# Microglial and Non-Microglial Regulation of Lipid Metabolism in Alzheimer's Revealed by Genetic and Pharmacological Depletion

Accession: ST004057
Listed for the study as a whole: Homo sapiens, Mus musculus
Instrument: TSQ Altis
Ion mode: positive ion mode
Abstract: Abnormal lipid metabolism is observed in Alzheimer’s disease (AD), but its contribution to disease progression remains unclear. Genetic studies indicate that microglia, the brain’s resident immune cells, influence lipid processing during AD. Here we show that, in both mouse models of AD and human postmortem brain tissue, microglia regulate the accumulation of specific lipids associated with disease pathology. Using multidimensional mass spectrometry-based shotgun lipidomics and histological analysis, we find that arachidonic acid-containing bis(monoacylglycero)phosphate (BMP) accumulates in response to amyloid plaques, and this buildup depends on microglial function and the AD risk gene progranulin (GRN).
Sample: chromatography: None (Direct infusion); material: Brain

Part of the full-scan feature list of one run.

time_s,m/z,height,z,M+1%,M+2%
2,666.5,1.0e6,-,-,-
2,914.7,6.2e5,-,-,-
3,823.0,6.0e5,-,-,-
3,955.6,5.4e5,-,-,-
3,637.4,1.5e6,1,53,-
4,647.4,1.2e7,-,-,-
4,581.1,1.2e6,-,-,-
4,966.2,5.4e5,-,-,-
4,866.6,6.2e5,-,-,-
4,903.6,6.2e5,-,-,-
5,500.3,1.2e6,-,-,-
5,624.4,8.8e5,-,-,-
5,778.6,6.1e5,-,-,-
5,648.4,5.1e6,-,-,-
5,941.8,6.9e5,-,-,-
5,861.7,5.1e5,-,-,-
5,866.1,4.5e5,-,-,-
5,964.3,4.4e5,-,-,-
5,940.1,3.9e5,-,-,-
6,922.6,7.9e5,-,-,-
6,924.5,6.8e5,-,-,-
6,838.1,6.7e5,-,-,-
6,684.7,6.2e5,-,-,-
6,952.5,5.0e5,1,88,-
7,727.0,3.5e5,-,-,-
7,864.7,4.6e5,-,-,-
8,781.5,2.2e6,-,-,-
8,837.3,7.3e5,-,-,-
8,730.9,4.7e5,-,-,-
8,891.2,4.6e5,-,-,-
8,939.1,4.2e5,-,-,-
8,990.7,4.0e5,-,-,-
8,993.1,4.0e5,-,-,-
8,609.1,8.2e5,-,-,-
8,886.9,4.7e5,-,-,-
8,950.1,4.2e5,-,-,-
8,962.4,4.1e5,-,-,-
8,979.9,3.9e5,-,-,-
9,908.4,5.6e5,-,-,-
9,984.4,4.2e5,-,-,-
9,894.3,7.1e5,-,-,-
9,609.9,5.6e5,-,-,-
9,835.8,4.6e5,-,-,-
9,907.5,4.4e5,-,-,-
10,646.5,1.5e6,-,-,-
10,583.5,1.2e6,-,-,-
10,621.6,9.9e5,-,-,-
10,933.0,4.8e5,-,-,-
10,923.8,4.4e5,-,-,-
10,965.4,4.0e5,-,-,-
10,916.8,6.9e5,-,-,-
10,902.8,4.9e5,-,-,-
10,888.3,4.2e5,-,-,-
10,925.1,4.0e5,-,-,-
10,921.9,3.8e5,-,-,-
11,638.9,6.7e5,-,-,-
11,932.6,5.6e5,-,-,-
11,829.3,5.5e5,-,-,-
11,989.0,4.1e5,-,-,-
11,860.1,4.1e5,-,-,-
11,956.2,3.9e5,-,-,-
11,992.1,3.7e5,-,-,-
11,673.1,6.5e5,-,-,-
11,780.8,6.0e5,-,-,-
11,872.9,5.5e5,-,-,-
11,882.3,4.7e5,-,-,-
11,958.5,4.3e5,-,-,-
11,954.2,4.1e5,-,-,-
12,641.6,6.8e5,-,-,-
12,937.4,4.4e5,-,-,-
12,981.2,4.2e5,-,-,-
12,987.6,5.1e5,-,-,-
12,923.4,4.4e5,-,-,-
12,884.2,3.9e5,-,-,-
12,975.0,3.7e5,-,-,-
13,609.6,7.1e5,-,-,-
13,690.9,5.6e5,-,-,-
13,938.6,4.9e5,-,-,-
13,807.9,3.5e5,-,-,-
13,808.9,4.5e5,-,-,-
13,851.0,4.1e5,-,-,-
13,936.0,3.9e5,-,-,-
14,984.7,7.5e5,-,-,-
14,966.6,5.1e5,-,-,-
14,996.2,4.8e5,-,-,-
14,986.1,4.8e5,-,-,-
14,856.9,4.3e5,-,-,-
14,761.2,8.2e5,-,-,-
14,537.7,7.1e5,-,-,-
14,889.2,3.8e5,-,-,-
14,885.0,3.5e5,-,-,-
15,524.5,8.4e5,-,-,-
15,865.4,5.4e5,-,-,-
15,849.7,5.2e5,-,-,-
15,611.9,4.4e5,-,-,-
15,878.3,4.2e5,-,-,-
15,736.7,5.9e5,-,-,-
15,969.4,5.1e5,-,-,-
15,655.9,4.9e5,-,-,-
15,640.7,4.5e5,-,-,-
15,909.4,4.3e5,-,-,-
15,902.8,4.2e5,-,-,-
15,725.0,4.1e5,-,-,-
15,890.0,3.6e5,-,-,-
16,522.5,4.3e6,-,-,-
16,897.4,8.3e5,-,-,-
16,556.2,5.4e5,-,-,-
16,622.9,4.8e5,-,-,-
16,869.9,4.4e5,-,-,-
16,983.0,4.3e5,-,-,-
16,913.2,4.0e5,-,-,-
16,965.1,4.0e5,-,-,-
16,543.1,9.7e5,-,-,-
16,831.8,5.5e5,-,-,-
16,876.9,4.9e5,-,-,-
16,803.8,4.1e5,-,-,-
17,572.3,7.6e5,-,-,-
17,728.7,5.8e5,-,-,-
17,975.2,3.7e5,-,-,-
18,977.6,5.4e5,-,-,-
18,910.1,4.8e5,-,-,-
18,731.1,4.3e5,-,-,-
18,908.0,3.6e5,-,-,-
18,559.0,6.9e5,-,-,-
18,504.9,6.0e5,-,-,-
18,748.9,5.9e5,-,-,-
18,961.7,5.2e5,-,-,-
18,952.6,4.2e5,-,-,-
18,998.4,3.8e5,-,-,-
19,847.5,9.0e5,-,-,-
19,686.2,6.4e5,-,-,-
19,851.5,5.7e5,-,-,-
19,885.6,5.2e5,-,-,-
19,907.1,3.7e5,-,-,-
19,803.5,1.0e6,-,-,-
19,715.6,7.2e5,-,-,-
19,913.7,6.7e5,-,-,-
19,583.6,6.3e5,1,61,-
19,912.5,5.3e5,-,-,-
19,728.3,5.0e5,-,-,-
19,667.8,4.8e5,-,-,-
19,733.1,4.7e5,-,-,-
19,955.2,4.5e5,-,-,-
19,801.1,4.5e5,-,-,-
19,642.8,4.5e5,-,-,-
19,972.9,4.1e5,-,-,-
20,568.6,8.2e5,-,-,-
20,950.4,3.8e5,-,-,-
20,988.3,3.5e5,1,80,-
20,579.1,7.2e5,-,-,-
20,600.9,6.4e5,-,-,-
20,743.8,6.2e5,-,-,-
20,581.4,5.7e5,-,-,-
20,778.5,5.4e5,-,-,-
20,840.0,4.9e5,-,-,-
20,506.4,4.2e5,-,-,-
20,894.3,3.7e5,-,-,-
21,848.8,5.5e5,-,-,-
21,729.4,5.3e5,-,-,-
21,610.2,4.8e5,-,-,-
21,911.2,4.1e5,-,-,-
21,936.6,6.3e5,-,-,-
21,822.1,4.6e5,-,-,-
21,763.8,4.6e5,-,-,-
21,917.8,3.7e5,-,-,-
22,709.9,5.1e5,-,-,-
22,831.8,4.8e5,-,-,-
22,895.8,4.4e5,-,-,-
22,909.0,4.3e5,-,-,-
22,886.8,4.2e5,-,-,-
22,994.2,4.0e5,-,-,-
22,890.5,7.9e5,-,-,-
22,700.8,5.7e5,-,-,-
22,597.6,5.0e5,-,-,-
22,915.1,3.7e5,-,-,-
23,777.0,5.6e5,-,-,-
23,690.2,4.7e5,-,-,-
23,844.2,4.7e5,-,-,-
23,603.8,4.6e5,-,-,-
23,827.0,4.5e5,-,-,-
23,581.1,4.3e5,-,-,-
23,989.6,3.6e5,-,-,-
23,865.9,3.6e5,-,-,-
23,820.5,8.6e5,-,-,-
23,594.3,6.4e5,-,-,-
23,733.0,5.9e5,-,-,-
23,689.1,5.4e5,-,-,-
23,714.1,5.1e5,1,68,-
23,950.9,4.2e5,1,91,-
23,938.2,4.0e5,-,-,-
23,966.1,3.6e5,-,-,-
23,923.4,3.6e5,-,-,-
24,888.6,8.6e5,-,-,-
24,621.1,5.6e5,-,-,-
24,747.7,5.2e5,-,-,-
24,940.1,4.3e5,-,-,-
24,585.0,4.1e5,-,-,-
24,952.8,4.0e5,1,89,-
24,831.5,1.3e6,-,-,-
24,629.4,6.8e5,-,-,-
24,610.4,6.6e5,-,-,-
24,687.1,5.1e5,-,-,-
24,760.1,4.9e5,-,-,-
24,941.5,4.4e5,-,-,-
24,888.9,4.0e5,-,-,-
24,968.9,3.9e5,-,-,-
24,977.2,3.8e5,-,-,-
24,968.0,3.6e5,-,-,-
25,608.7,6.7e5,-,-,-
25,961.1,5.6e5,-,-,-
25,902.5,5.0e5,-,-,-
25,804.9,4.8e5,-,-,-
25,641.8,4.8e5,-,-,-
25,927.8,4.5e5,-,-,-
25,660.0,4.4e5,-,-,-
25,707.0,3.9e5,-,-,-
25,683.4,1.2e6,-,-,-
25,614.9,5.1e5,-,-,-
25,625.5,4.7e5,-,-,-
25,709.4,4.7e5,-,-,-
25,619.1,4.4e5,-,-,-
25,615.8,4.2e5,-,-,-
25,920.5,3.7e5,-,-,-
26,872.9,5.1e5,1,85,-
26,777.9,4.4e5,-,-,-
26,875.0,3.9e5,-,-,-
26,729.7,5.2e5,-,-,-
26,724.8,4.7e5,-,-,-
26,821.7,4.7e5,-,-,-
26,867.2,4.4e5,-,-,-
26,714.5,4.4e5,-,-,-
26,882.0,4.2e5,-,-,-
26,857.3,4.0e5,-,-,-
26,851.8,3.8e5,-,-,-
27,969.8,6.8e5,-,-,-
27,557.0,5.5e5,-,-,-
27,557.6,4.6e5,-,-,-
27,900.4,4.4e5,-,-,-
27,718.1,4.2e5,-,-,-
27,689.8,4.2e5,-,-,-
27,602.8,4.2e5,-,-,-
27,586.6,4.0e5,-,-,-
27,974.7,4.0e5,-,-,-
27,632.0,5.1e5,-,-,-
27,622.9,4.7e5,-,-,-
27,908.6,4.5e5,-,-,-
27,998.9,4.0e5,-,-,-
27,968.6,3.6e5,-,-,-
27,955.3,3.5e5,-,-,-
28,871.5,6.1e5,-,-,-
28,628.8,5.0e5,-,-,-
28,969.5,3.7e5,-,-,-
28,996.8,3.6e5,-,-,-
28,692.6,9.4e5,-,-,-
28,662.2,5.2e5,-,-,-
28,624.4,4.3e5,-,-,-
28,641.0,4.2e5,-,-,-
28,917.6,4.0e5,-,-,-
29,943.9,5.6e5,-,-,-
29,514.8,5.1e5,-,-,-
29,591.6,5.1e5,-,-,-
29,519.0,5.0e5,-,-,-
29,858.4,4.6e5,-,-,-
29,993.4,3.6e5,-,-,-
29,638.0,3.6e5,-,-,-
29,761.9,3.6e5,-,-,-
29,642.4,7.7e5,-,-,-
29,912.6,5.6e5,-,-,-
29,689.1,5.1e5,-,-,-
29,620.7,4.8e5,-,-,-
29,672.6,4.6e5,-,-,-
29,644.5,4.3e5,-,-,-
29,844.9,3.6e5,-,-,-
30,932.6,6.4e5,-,-,-
30,570.4,5.9e5,-,-,-
30,709.8,5.4e5,-,-,-
30,686.5,4.8e5,-,-,-
30,627.7,4.4e5,-,-,-
30,909.0,4.3e5,-,-,-
30,506.2,4.2e5,-,-,-
30,925.6,3.9e5,-,-,-
30,580.9,3.8e5,-,-,-
30,668.4,1.1e6,-,-,-
30,896.5,5.1e5,-,-,-
30,556.5,4.5e5,-,-,-
30,663.0,4.4e5,-,-,-
30,921.1,4.3e5,-,-,-
30,917.1,3.7e5,-,-,-
30,907.2,3.5e5,-,-,-
31,724.7,6.8e5,-,-,-
31,593.6,5.6e5,-,-,-
31,643.4,5.5e5,-,-,-
31,634.9,4.7e5,-,-,-
31,899.5,4.3e5,-,-,-
31,668.0,4.1e5,-,-,-
31,805.7,4.6e5,-,-,-
31,748.8,4.4e5,-,-,-
31,703.0,4.0e5,-,-,-
31,686.1,3.7e5,-,-,-
31,983.1,3.6e5,-,-,-
31,955.5,3.6e5,-,-,-
31,908.0,3.6e5,-,-,-
32,886.6,5.3e5,1,78,-
32,666.1,4.4e5,-,-,-
32,555.7,4.2e5,-,-,-
32,882.3,3.8e5,-,-,-
32,636.0,5.4e5,-,-,-
32,859.7,4.7e5,-,-,-
32,632.0,4.2e5,-,-,-
32,990.1,4.0e5,-,-,-
32,830.8,3.9e5,-,-,-
33,869.7,5.6e5,-,-,-
33,823.8,4.9e5,-,-,-
33,881.6,4.5e5,-,-,-
33,610.3,4.0e5,-,-,-
33,897.1,3.8e5,-,-,-
33,821.4,1.1e6,-,-,-
33,611.6,4.0e5,-,-,-
33,876.9,3.7e5,-,-,-
33,867.5,3.7e5,-,-,-
34,943.3,6.1e5,-,-,-
34,579.5,5.7e5,-,-,-
34,854.3,5.2e5,-,-,-
34,585.4,5.1e5,-,-,-
34,732.3,5.0e5,-,-,-
34,861.8,4.0e5,-,-,-
34,911.4,4.0e5,-,-,-
34,873.6,3.8e5,-,-,-
34,929.0,4.5e5,-,-,-
34,865.5,4.3e5,-,-,-
34,640.0,4.2e5,-,-,-
34,666.8,4.1e5,-,-,-
34,965.2,4.1e5,-,-,-
34,917.5,3.7e5,-,-,-
34,852.7,3.7e5,-,-,-
35,708.9,5.3e5,-,-,-
35,900.9,4.1e5,-,-,-
35,616.0,3.9e5,-,-,-
35,637.2,7.8e5,-,-,-
35,763.6,7.4e5,-,-,-
35,638.3,5.6e5,-,-,-
35,634.2,5.3e5,-,-,-
35,802.1,4.6e5,1,69,-
35,905.5,3.7e5,-,-,-
35,968.6,3.7e5,-,-,-
35,863.0,3.7e5,-,-,-
36,686.6,8.5e5,-,-,-
36,732.7,5.1e5,-,-,-
36,746.2,4.5e5,-,-,-
36,626.7,4.4e5,-,-,-
36,587.8,4.0e5,-,-,-
36,703.9,3.6e5,-,-,-
36,937.1,3.5e5,-,-,-
36,856.3,5.4e5,-,-,-
36,644.9,5.2e5,-,-,-
36,719.5,4.9e5,-,-,-
36,957.5,4.4e5,-,-,-
36,869.2,4.1e5,-,-,-
36,915.9,4.1e5,1,81,-
36,907.5,4.0e5,-,-,-
36,642.9,3.9e5,-,-,-
36,923.5,3.7e5,-,-,-
36,977.4,3.6e5,-,-,-
37,656.3,9.6e5,-,-,-
37,705.6,6.7e5,-,-,-
37,639.3,6.7e5,-,-,-
37,912.3,4.8e5,-,-,-
37,910.1,4.3e5,-,-,-
37,581.8,3.8e5,-,-,-
37,924.6,3.6e5,-,-,-
37,919.6,3.5e5,-,-,-
37,561.9,6.4e5,-,-,-
37,583.2,6.2e5,-,-,-
37,599.5,5.3e5,-,-,-
37,779.1,5.3e5,-,-,-
37,620.4,5.1e5,-,-,-
37,578.8,4.9e5,-,-,-
37,510.7,4.3e5,-,-,-
37,938.3,3.9e5,-,-,-
37,985.3,3.8e5,-,-,-
38,826.4,9.8e5,-,-,-
38,645.4,7.3e5,-,-,-
38,561.3,7.1e5,-,-,-
38,603.3,6.9e5,-,-,-
38,577.1,5.4e5,-,-,-
38,642.6,4.7e5,-,-,-
38,728.8,4.2e5,-,-,-
38,615.0,4.2e5,-,-,-
38,972.6,4.1e5,1,87,-
38,954.6,3.8e5,-,-,-
38,994.5,3.7e5,-,-,-
38,690.9,3.5e5,-,-,-
38,613.6,7.5e5,-,-,-
38,885.7,6.8e5,-,-,-
38,884.6,6.1e5,-,-,-
38,558.2,5.6e5,-,-,-
38,884.0,5.2e5,-,-,-
38,898.1,4.4e5,-,-,-
38,988.7,4.4e5,1,78,-
38,961.2,4.0e5,-,-,-
